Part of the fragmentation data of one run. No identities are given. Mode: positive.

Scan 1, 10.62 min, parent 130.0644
[71.023, 1],
[74.076, 33],
[83.109, 1],
[84.083, 78],
[85.031, 16],
[87.011, 100],
[88.095, 2],
[95.126, 5],
[98.108, 29],
[99.077, 10],
[100.089, 10],
[102.127, 37],
[103.116, 3],
[112.140, 41],
[113.029, 16],
[115.157, 1],
[116.043, 1],
[120.965, 3]

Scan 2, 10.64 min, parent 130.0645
[60.051, 1],
[85.084, 34],
[86.108, 22],
[87.030, 100],
[89.113, 5],
[98.136, 27],
[101.124, 6],
[104.101, 1],
[113.130, 17],
[115.154, 2]

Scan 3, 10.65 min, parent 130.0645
[85.043, 18],
[86.076, 12],
[86.969, 100],
[88.125, 5],
[89.080, 3],
[91.040, 3],
[98.045, 32],
[99.038, 13],
[101.031, 4],
[102.059, 33],
[103.092, 9],
[105.092, 1],
[110.064, 1],
[112.063, 31],
[113.048, 9]

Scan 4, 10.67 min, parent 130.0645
[75.101, 2],
[85.118, 15],
[86.073, 19],
[87.060, 100],
[91.081, 3],
[97.008, 1],
[100.013, 4],
[101.050, 2],
[103.011, 2],
[113.141, 14],
[116.086, 4]

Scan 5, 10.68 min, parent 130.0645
[58.957, 1],
[74.056, 21],
[84.101, 52],
[85.070, 14],
[86.097, 19],
[86.989, 100],
[91.094, 3],
[97.073, 2],
[98.053, 18],
[99.062, 11],
[100.026, 4],
[101.043, 7],
[102.993, 11],
[110.113, 4],
[116.982, 2]

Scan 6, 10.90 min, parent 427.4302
[271.287, 13],
[299.291, 4],
[338.873, 27],
[353.423, 4],
[367.246, 3],
[371.456, 4],
[381.323, 9],
[382.372, 5],
[383.377, 4],
[392.436, 4],
[393.406, 7],
[394.668, 100],
[399.372, 9],
[409.414, 39],
[410.408, 18],
[412.405, 3],
[413.488, 57],
[414.118, 5]

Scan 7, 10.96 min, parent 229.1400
[111.105, 6],
[129.039, 31],
[141.156, 3],
[147.031, 42],
[169.194, 3],
[183.138, 7],
[185.105, 2],
[187.127, 19],
[193.143, 8],
[194.182, 6],
[197.214, 13],
[200.245, 3],
[201.137, 9],
[202.105, 4],
[211.157, 100],
[212.045, 4],
[214.154, 5],
[215.197, 2]

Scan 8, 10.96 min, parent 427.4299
[271.226, 8],
[315.248, 3],
[325.347, 2],
[337.398, 3],
[340.319, 6],
[368.411, 2],
[381.300, 5],
[382.305, 2],
[383.337, 2],
[393.446, 6],
[394.786, 100],
[396.137, 20],
[399.230, 5],
[400.398, 2],
[408.439, 2],
[409.403, 30],
[410.321, 11],
[413.438, 56]

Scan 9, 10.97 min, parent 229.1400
[101.113, 4],
[111.137, 7],
[129.040, 33],
[141.096, 4],
[147.059, 40],
[159.176, 3],
[169.074, 5],
[173.189, 10],
[182.968, 5],
[184.972, 5],
[187.079, 19],
[193.168, 12],
[197.098, 14],
[199.065, 3],
[201.105, 7],
[211.089, 100],
[212.149, 5],
[214.211, 5]

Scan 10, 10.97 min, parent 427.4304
[199.083, 1],
[211.168, 1],
[271.208, 1],
[337.899, 1],
[339.410, 48],
[340.043, 3],
[393.683, 2],
[394.857, 16],
[395.486, 100],
[399.306, 1],
[409.382, 6],
[410.276, 2],
[413.387, 8]

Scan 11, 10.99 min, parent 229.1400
[129.061, 32],
[141.182, 3],
[147.035, 37],
[169.149, 3],
[173.162, 5],
[176.158, 3],
[183.158, 5],
[185.125, 4],
[186.154, 2],
[187.140, 15],
[193.105, 12],
[197.054, 11],
[198.211, 2],
[199.130, 2],
[201.109, 9],
[211.140, 100],
[212.165, 4],
[214.055, 5]

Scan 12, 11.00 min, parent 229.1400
[83.072, 5],
[111.114, 5],
[117.154, 2],
[129.039, 29],
[141.151, 5],
[146.997, 44],
[173.114, 4],
[183.052, 5],
[186.235, 4],
[187.085, 19],
[193.160, 13],
[197.114, 9],
[198.970, 2],
[200.054, 2],
[201.128, 5],
[211.083, 100],
[212.252, 3],
[214.092, 4]

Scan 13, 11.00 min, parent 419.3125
[127.122, 36],
[149.042, 20],
[208.108, 3],
[266.179, 3],
[273.153, 3],
[275.137, 100],
[292.236, 3],
[293.200, 35],
[357.425, 5],
[374.283, 4],
[375.251, 3],
[376.320, 3],
[383.373, 3],
[387.301, 4],
[391.244, 10],
[400.485, 11],
[401.343, 30],
[402.248, 8]

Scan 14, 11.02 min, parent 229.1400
[111.148, 7],
[117.134, 3],
[129.107, 34],
[141.144, 2],
[145.179, 2],
[147.129, 42],
[157.157, 2],
[169.214, 3],
[173.222, 6],
[185.170, 3],
[186.148, 2],
[187.155, 13],
[193.135, 11],
[197.202, 9],
[199.000, 3],
[201.140, 6],
[211.166, 100],
[212.183, 5]

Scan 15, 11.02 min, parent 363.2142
[121.126, 11],
[223.232, 5],
[225.230, 5],
[241.255, 9],
[249.266, 8],
[251.235, 8],
[267.290, 30],
[269.278, 14],
[279.271, 8],
[285.318, 6],
[291.282, 18],
[297.329, 24],
[299.322, 6],
[309.289, 60],
[315.344, 8],
[327.307, 100],
[345.326, 65],
[363.216, 9]

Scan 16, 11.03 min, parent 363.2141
[121.106, 9],
[223.174, 5],
[241.225, 8],
[249.252, 7],
[251.247, 8],
[263.224, 5],
[267.243, 28],
[269.274, 14],
[279.251, 8],
[281.249, 14],
[291.299, 17],
[297.254, 20],
[299.263, 7],
[309.298, 56],
[315.257, 7],
[327.312, 100],
[345.302, 57],
[363.212, 7]

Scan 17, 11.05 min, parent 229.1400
[111.077, 4],
[129.121, 29],
[141.145, 4],
[147.067, 44],
[172.109, 3],
[173.159, 4],
[183.176, 5],
[186.103, 3],
[187.108, 15],
[193.225, 10],
[194.188, 6],
[197.196, 14],
[199.098, 3],
[201.175, 7],
[202.231, 3],
[211.141, 100],
[212.235, 8],
[214.107, 5]

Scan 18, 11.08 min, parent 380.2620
[121.070, 3],
[135.075, 2],
[139.044, 8],
[153.067, 5],
[167.068, 24],
[168.047, 1],
[181.081, 9],
[183.087, 1],
[209.162, 21],
[210.113, 100],
[279.258, 23],
[280.238, 30],
[297.279, 1],
[336.293, 3],
[362.293, 2]

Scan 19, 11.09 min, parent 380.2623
[121.084, 2],
[135.026, 2],
[139.009, 7],
[153.010, 5],
[167.039, 19],
[181.020, 11],
[209.056, 20],
[210.058, 100],
[279.198, 16],
[280.194, 22],
[297.242, 1],
[336.269, 2],
[362.287, 2]

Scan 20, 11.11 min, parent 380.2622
[120.992, 2],
[134.992, 2],
[138.993, 7],
[153.012, 5],
[167.034, 17],
[181.032, 9],
[209.086, 18],
[210.073, 100],
[279.195, 14],
[280.222, 20],
[336.271, 2],
[362.333, 1],
[371.003, 1]

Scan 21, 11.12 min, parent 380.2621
[120.990, 2],
[134.994, 2],
[138.965, 7],
[153.027, 4],
[167.011, 18],
[168.032, 1],
[181.011, 10],
[183.062, 1],
[209.091, 22],
[210.041, 100],
[211.048, 2],
[279.201, 16],
[280.190, 22],
[297.132, 1],
[324.298, 1],
[336.240, 2],
[362.317, 2],
[370.678, 1]

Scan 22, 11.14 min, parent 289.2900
[89.116, 4],
[102.137, 3],
[106.124, 100],
[107.118, 13]

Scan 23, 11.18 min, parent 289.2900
[112.995, 15],
[120.147, 29],
[161.176, 20],
[189.223, 38],
[197.187, 23],
[229.216, 57],
[230.200, 13],
[246.229, 40],
[257.108, 33],
[260.167, 29],
[261.159, 100],
[273.118, 30],
[274.270, 39],
[275.326, 36]

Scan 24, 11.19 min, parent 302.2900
[103.113, 3],
[104.127, 12],
[115.111, 3],
[131.151, 5],
[132.118, 39],
[141.113, 4],
[150.116, 3],
[155.130, 4],
[158.164, 3],
[173.173, 12],
[183.152, 21],
[201.173, 100],
[202.151, 36],
[219.183, 4],
[220.196, 4],
[228.249, 9],
[246.269, 17],
[285.276, 30]

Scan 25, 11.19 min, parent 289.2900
[89.107, 46],
[90.117, 6],
[107.142, 100],
[116.084, 3],
[118.059, 5],
[177.201, 3],
[184.182, 3],
[189.202, 10],
[201.210, 8],
[202.193, 10],
[213.088, 4],
[214.238, 6],
[215.235, 5],
[230.881, 3],
[243.201, 5],
[257.262, 6],
[261.223, 4],
[273.229, 3]

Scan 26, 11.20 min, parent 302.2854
[103.108, 4],
[104.102, 13],
[131.144, 7],
[132.117, 39],
[141.133, 4],
[150.119, 4],
[155.149, 5],
[158.165, 4],
[159.145, 3],
[173.140, 12],
[183.169, 22],
[201.161, 100],
[202.164, 40],
[219.158, 4],
[220.209, 5],
[228.255, 9],
[246.298, 18],
[285.276, 20]

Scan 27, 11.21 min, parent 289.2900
[88.121, 43],
[89.112, 4],
[102.140, 28],
[103.129, 2],
[106.126, 100],
[107.133, 11],
[118.149, 1],
[201.215, 1]

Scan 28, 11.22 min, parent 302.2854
[103.105, 7],
[104.096, 19],
[131.119, 12],
[132.116, 57],
[141.145, 4],
[150.100, 5],
[155.120, 6],
[158.128, 7],
[173.156, 13],
[176.153, 5],
[183.155, 21],
[201.168, 100],
[202.158, 42],
[219.168, 4],
[220.188, 5],
[228.237, 9],
[246.294, 18],
[285.239, 12]

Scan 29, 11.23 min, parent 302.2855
[103.100, 11],
[104.084, 28],
[131.121, 22],
[132.102, 84],
[141.092, 5],
[150.075, 7],
[155.129, 5],
[158.114, 13],
[173.148, 14],
[176.134, 10],
[183.131, 24],
[201.120, 100],
[202.124, 45],
[219.187, 4],
[220.128, 6],
[228.238, 10],
[246.259, 18],
[285.278, 9]

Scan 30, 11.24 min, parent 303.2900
[104.142, 34],
[131.176, 24],
[132.154, 100],
[133.111, 9],
[150.134, 8],
[155.156, 4],
[158.185, 15],
[159.171, 5],
[173.168, 11],
[176.163, 12],
[183.150, 18],
[184.172, 5],
[201.141, 75],
[202.126, 44],
[203.139, 5],
[220.206, 4],
[228.228, 7],
[246.268, 14]

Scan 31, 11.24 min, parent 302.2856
[90.124, 4],
[103.086, 12],
[104.097, 33],
[115.111, 3],
[131.119, 26],
[132.109, 100],
[150.078, 8],
[155.105, 4],
[158.165, 14],
[173.143, 13],
[176.149, 12],
[183.177, 22],
[201.147, 98],
[202.148, 43],
[220.190, 4],
[228.196, 10],
[246.248, 18],
[285.292, 8]

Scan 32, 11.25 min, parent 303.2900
[104.138, 36],
[105.130, 4],
[131.165, 25],
[132.148, 100],
[133.131, 13],
[150.151, 8],
[158.180, 16],
[159.171, 6],
[173.178, 8],
[176.156, 11],
[183.166, 14],
[184.172, 6],
[201.153, 65],
[202.164, 45],
[203.150, 7],
[220.217, 3],
[228.254, 6],
[246.297, 11]

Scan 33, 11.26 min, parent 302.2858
[103.125, 13],
[104.111, 32],
[131.130, 24],
[132.133, 100],
[150.149, 7],
[155.143, 5],
[158.171, 15],
[159.201, 4],
[173.136, 13],
[176.193, 13],
[183.149, 23],
[201.183, 96],
[202.169, 42],
[219.204, 4],
[220.281, 6],
[228.241, 9],
[246.302, 18],
[285.287, 7]

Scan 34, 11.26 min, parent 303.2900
[132.152, 100],
[133.141, 11],
[150.183, 9],
[155.198, 3],
[159.174, 5],
[173.208, 10],
[174.210, 2],
[176.211, 13],
[183.179, 15],
[184.193, 5],
[201.194, 73],
[202.180, 45],
[203.202, 6],
[219.260, 2],
[220.235, 4],
[228.268, 7],
[229.234, 2],
[246.301, 13]

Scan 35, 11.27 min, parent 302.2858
[103.079, 14],
[104.082, 32],
[131.092, 27],
[132.108, 97],
[141.181, 4],
[150.105, 9],
[155.140, 5],
[158.139, 15],
[173.137, 12],
[176.178, 11],
[183.153, 22],
[201.146, 100],
[202.130, 46],
[219.160, 4],
[246.262, 20],
[258.232, 4],
[284.328, 5],
[285.245, 7]

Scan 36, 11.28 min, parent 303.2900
[105.118, 3],
[132.106, 100],
[133.096, 9],
[150.120, 8],
[155.148, 4],
[158.162, 17],
[159.154, 4],
[170.212, 3],
[173.149, 9],
[176.172, 12],
[183.192, 16],
[184.174, 5],
[201.161, 71],
[202.142, 45],
[203.149, 6],
[220.196, 4],
[228.243, 7],
[246.260, 13]

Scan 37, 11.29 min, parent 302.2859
[90.118, 4],
[103.143, 14],
[115.147, 3],
[129.155, 2],
[131.172, 27],
[132.170, 97],
[141.129, 4],
[150.079, 9],
[158.177, 16],
[159.205, 3],
[173.170, 12],
[176.217, 12],
[183.206, 20],
[201.216, 100],
[202.191, 45],
[219.229, 4],
[220.259, 4],
[285.306, 7]

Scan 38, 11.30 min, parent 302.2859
[90.073, 4],
[103.095, 12],
[104.095, 32],
[131.102, 21],
[132.118, 93],
[141.088, 4],
[150.172, 8],
[155.106, 6],
[158.116, 16],
[159.185, 4],
[173.123, 16],
[176.147, 11],
[183.137, 22],
[201.148, 100],
[202.137, 44],
[228.255, 8],
[246.279, 20],
[285.231, 7]

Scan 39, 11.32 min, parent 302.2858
[90.125, 3],
[103.134, 12],
[104.132, 30],
[115.108, 4],
[131.172, 22],
[132.155, 92],
[141.158, 4],
[150.136, 8],
[155.163, 4],
[158.194, 17],
[159.174, 3],
[173.165, 14],
[176.223, 10],
[183.191, 20],
[201.216, 100],
[202.185, 48],
[220.197, 4],
[285.337, 5]

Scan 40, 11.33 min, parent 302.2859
[103.116, 13],
[104.114, 32],
[115.123, 4],
[116.116, 3],
[131.131, 24],
[132.124, 100],
[150.133, 9],
[155.172, 6],
[158.158, 16],
[173.175, 12],
[176.156, 12],
[183.164, 21],
[201.176, 91],
[202.171, 43],
[220.179, 4],
[228.234, 9],
[246.277, 17],
[285.282, 3]

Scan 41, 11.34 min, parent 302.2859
[90.064, 5],
[103.086, 14],
[104.092, 36],
[131.107, 26],
[132.116, 100],
[150.126, 9],
[155.141, 4],
[158.131, 17],
[173.131, 12],
[176.178, 13],
[183.136, 22],
[201.135, 91],
[202.140, 44],
[219.100, 4],
[220.198, 6],
[228.229, 10],
[246.271, 15],
[284.335, 8]

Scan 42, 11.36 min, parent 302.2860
[90.083, 3],
[103.108, 14],
[104.115, 34],
[115.134, 3],
[131.163, 27],
[132.126, 100],
[150.146, 8],
[155.175, 4],
[158.166, 15],
[173.122, 13],
[176.164, 13],
[183.168, 18],
[201.161, 78],
[202.162, 36],
[219.138, 3],
[220.200, 4],
[228.249, 8],
[258.233, 5]

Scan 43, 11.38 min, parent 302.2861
[90.097, 4],
[103.107, 14],
[104.116, 37],
[131.145, 29],
[132.126, 100],
[150.123, 9],
[155.167, 4],
[158.159, 15],
[170.201, 4],
[173.199, 12],
[176.158, 13],
[183.162, 19],
[201.163, 83],
[202.158, 39],
[220.160, 5],
[240.258, 4],
[246.276, 17],
[258.220, 5]

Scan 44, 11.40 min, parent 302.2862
[103.064, 15],
[104.061, 36],
[131.072, 28],
[132.083, 100],
[150.101, 8],
[158.128, 17],
[173.160, 13],
[176.140, 13],
[183.140, 21],
[201.114, 98],
[202.135, 48],
[214.129, 5],
[228.225, 11],
[240.275, 6],
[246.241, 18],
[258.183, 7],
[284.332, 22],
[285.246, 5]

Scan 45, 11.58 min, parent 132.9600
[87.118, 6],
[89.009, 100],
[90.042, 2],
[101.036, 15],
[105.109, 11],
[119.113, 2]

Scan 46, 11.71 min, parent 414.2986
[158.132, 26],
[161.212, 17],
[175.209, 25],
[189.188, 27],
[201.209, 30],
[203.211, 25],
[215.257, 39],
[229.260, 32],
[238.228, 28],
[243.277, 43],
[252.258, 22],
[278.268, 22],
[301.274, 39],
[304.317, 17],
[318.348, 20],
[332.357, 28],
[368.362, 16],
[396.447, 100]

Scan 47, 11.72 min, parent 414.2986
[158.159, 12],
[175.183, 12],
[189.177, 12],
[201.195, 15],
[203.202, 12],
[215.236, 20],
[229.226, 17],
[238.210, 14],
[243.292, 23],
[252.237, 12],
[264.241, 9],
[278.244, 12],
[301.265, 20],
[304.308, 9],
[318.333, 10],
[321.400, 100],
[332.334, 14],
[396.462, 50]

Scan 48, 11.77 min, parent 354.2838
[103.125, 100],
[119.157, 1],
[163.150, 2],
[175.083, 87],
[308.246, 1],
[322.243, 1],
[337.197, 26]

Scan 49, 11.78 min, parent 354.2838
[103.140, 100],
[119.094, 1],
[163.197, 1],
[175.161, 92],
[322.238, 1],
[337.346, 22]

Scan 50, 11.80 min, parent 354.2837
[103.090, 100],
[119.076, 2],
[163.208, 2],
[175.102, 92],
[322.165, 1],
[336.414, 4],
[337.338, 26]

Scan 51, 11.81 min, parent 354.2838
[103.107, 100],
[163.154, 1],
[175.077, 90],
[309.311, 1],
[322.155, 1],
[337.331, 26]

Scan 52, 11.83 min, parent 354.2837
[103.118, 100],
[119.144, 1],
[175.106, 93],
[308.261, 1],
[309.285, 2],
[322.087, 2],
[337.308, 24]

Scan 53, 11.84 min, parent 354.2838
[103.080, 100],
[119.135, 2],
[163.186, 2],
[175.108, 89],
[309.351, 2],
[310.369, 1],
[311.300, 2],
[322.278, 2],
[323.340, 1],
[335.225, 1],
[337.333, 26]

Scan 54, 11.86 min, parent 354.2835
[103.095, 100],
[119.156, 1],
[163.143, 2],
[175.082, 94],
[267.128, 1],
[295.232, 1],
[309.347, 3],
[310.376, 2],
[311.359, 1],
[322.248, 2],
[335.319, 1],
[337.337, 26]

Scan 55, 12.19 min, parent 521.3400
[258.310, 3],
[443.447, 2],
[503.537, 100],
[504.318, 4]

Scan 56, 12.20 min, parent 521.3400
[185.205, 4],
[258.320, 2],
[443.467, 2],
[502.592, 100],
[503.445, 88],
[504.341, 2]

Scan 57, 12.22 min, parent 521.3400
[185.208, 3],
[258.299, 1],
[443.425, 1],
[502.670, 100],
[503.578, 62],
[504.345, 2]

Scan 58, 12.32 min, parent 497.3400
[185.177, 4],
[258.282, 1],
[419.430, 1],
[478.382, 51],
[479.088, 100],
[479.826, 37]

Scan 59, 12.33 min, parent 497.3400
[185.091, 3],
[478.665, 100],
[479.392, 32],
[479.992, 2]

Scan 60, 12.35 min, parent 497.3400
[184.165, 48],
[185.064, 3],
[478.653, 100],
[479.375, 23],
[480.097, 1]

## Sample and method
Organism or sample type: Homo sapiens
Instrument: LTQ Orbitrap Velos (Thermo Scientific)
Preparation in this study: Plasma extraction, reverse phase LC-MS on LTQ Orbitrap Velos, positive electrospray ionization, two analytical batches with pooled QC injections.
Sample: material: maternal plasma
Dataset: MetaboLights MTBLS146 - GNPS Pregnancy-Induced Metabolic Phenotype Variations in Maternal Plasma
